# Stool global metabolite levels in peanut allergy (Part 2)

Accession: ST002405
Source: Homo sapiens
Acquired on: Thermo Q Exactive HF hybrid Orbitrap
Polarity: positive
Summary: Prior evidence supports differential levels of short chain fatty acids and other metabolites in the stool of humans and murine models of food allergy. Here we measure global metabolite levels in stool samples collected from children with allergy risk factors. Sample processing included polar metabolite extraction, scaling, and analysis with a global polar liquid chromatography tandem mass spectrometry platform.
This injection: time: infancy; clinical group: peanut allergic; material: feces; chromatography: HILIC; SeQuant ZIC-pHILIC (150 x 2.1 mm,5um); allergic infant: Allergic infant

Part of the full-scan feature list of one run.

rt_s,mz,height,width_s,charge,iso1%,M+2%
548,198.197,2.4e5,15,-,-,-
548,270.109,2.2e5,10,-,-,-
548,147.079,2.1e5,11,-,-,-
548,468.196,2.0e5,15,-,-,-
548,354.284,1.8e5,7,-,-,-
548,117.687,1.4e5,12,-,-,-
549,146.050,8.8e5,12,-,-,-
549,118.100,6.8e5,7,-,-,-
549,118.392,6.0e5,11,-,-,-
549,246.039,3.3e5,15,-,-,-
549,72.071,3.0e5,15,-,-,-
549,82.066,2.7e5,11,-,-,-
549,166.087,2.6e5,13,-,-,-
549,146.502,2.0e5,6,-,-,-
549,145.663,1.8e5,11,-,-,-
551,217.154,8.0e5,18,1,9,-
551,335.179,7.7e5,11,1,24,-
551,190.144,6.1e5,22,-,-,-
551,159.113,6.0e5,15,-,-,-
551,335.183,5.4e5,13,1,34,-
551,118.073,4.7e5,13,-,-,-
551,118.041,4.4e5,13,-,-,-
551,114.066,4.0e5,15,-,-,-
551,268.091,3.0e5,12,-,-,-
551,117.806,2.7e5,15,-,-,-
551,128.071,2.6e5,15,-,-,-
551,118.368,2.6e5,13,-,-,-
551,119.066,2.6e5,9,-,-,-
551,144.982,2.2e5,22,-,-,-
551,118.102,2.2e5,18,-,-,-
551,270.107,2.2e5,17,-,-,-
551,246.177,1.7e5,14,-,-,-
551,118.166,1.3e5,12,-,-,-
553,118.133,4.2e5,18,-,-,-
553,260.125,3.6e5,15,-,-,-
553,72.093,2.7e5,8,-,-,-
553,101.080,2.1e5,8,-,-,-
553,219.105,2.0e5,15,-,-,-
553,96.081,2.0e5,8,-,-,-
553,247.105,1.6e5,6,-,-,-
553,249.127,1.5e5,13,-,-,-
553,235.164,1.4e5,12,-,-,-
554,116.093,8.5e5,9,-,-,-
554,217.156,8.2e5,20,1,9,-
554,155.043,7.4e5,10,-,-,-
554,260.123,3.4e5,17,-,-,-
554,255.096,3.1e5,29,-,-,-
554,187.107,2.8e5,11,-,-,-
554,130.050,2.8e5,17,-,-,-
554,268.089,2.4e5,15,-,-,-
554,297.092,2.3e5,11,-,-,-
554,180.087,1.9e5,6,-,-,-
554,133.088,1.8e5,9,-,-,-
554,334.186,1.8e5,11,-,-,-
554,285.157,1.6e5,6,-,-,-
554,272.114,1.5e5,11,-,-,-
556,118.066,2.5e5,9,-,-,-
556,240.086,2.4e5,6,-,-,-
556,125.060,2.3e5,6,-,-,-
556,139.018,2.3e5,12,-,-,-
556,305.123,2.1e5,7,-,-,-
556,334.184,1.7e5,12,-,-,-
556,273.180,1.6e5,9,-,-,-
556,118.114,1.4e5,21,-,-,-
557,161.081,6.0e5,12,-,-,-
557,134.064,4.2e5,19,-,-,-
557,150.059,3.4e5,10,-,-,-
557,297.095,3.0e5,10,-,-,-
557,190.108,3.0e5,15,-,-,-
557,216.097,2.9e5,15,-,-,-
557,146.114,2.7e5,8,-,-,-
557,205.125,2.0e5,10,-,-,-
557,348.175,2.0e5,7,-,-,-
557,302.206,1.7e5,8,-,-,-
557,164.074,1.7e5,6,-,-,-
557,244.131,1.5e5,18,-,-,-
557,233.053,1.5e5,9,-,-,-
557,134.081,1.4e5,6,-,-,-
559,143.071,5.3e5,13,-,-,-
559,135.102,5.2e5,25,-,-,-
559,216.099,4.6e5,10,-,-,-
559,248.125,4.2e5,11,-,-,-
559,236.185,1.9e5,18,-,-,-
559,262.128,1.6e5,10,-,-,-
559,333.166,1.6e5,13,-,-,-
559,220.081,1.6e5,12,-,-,-
559,290.122,1.6e5,9,-,-,-
559,442.191,1.3e5,22,-,-,-
560,180.087,5.8e5,7,-,-,-
560,248.123,5.5e5,8,-,-,-
560,116.369,4.1e5,21,-,-,-
560,248.114,3.9e5,24,-,-,-
560,199.072,3.6e5,10,-,-,-
560,157.098,3.2e5,10,-,-,-
560,507.235,2.0e5,10,-,-,-
560,223.100,1.8e5,10,-,-,-
560,225.088,1.6e5,6,-,-,-
560,302.208,1.5e5,10,-,-,-
560,253.082,1.3e5,11,-,-,-
561,121.082,8.0e5,16,-,-,-
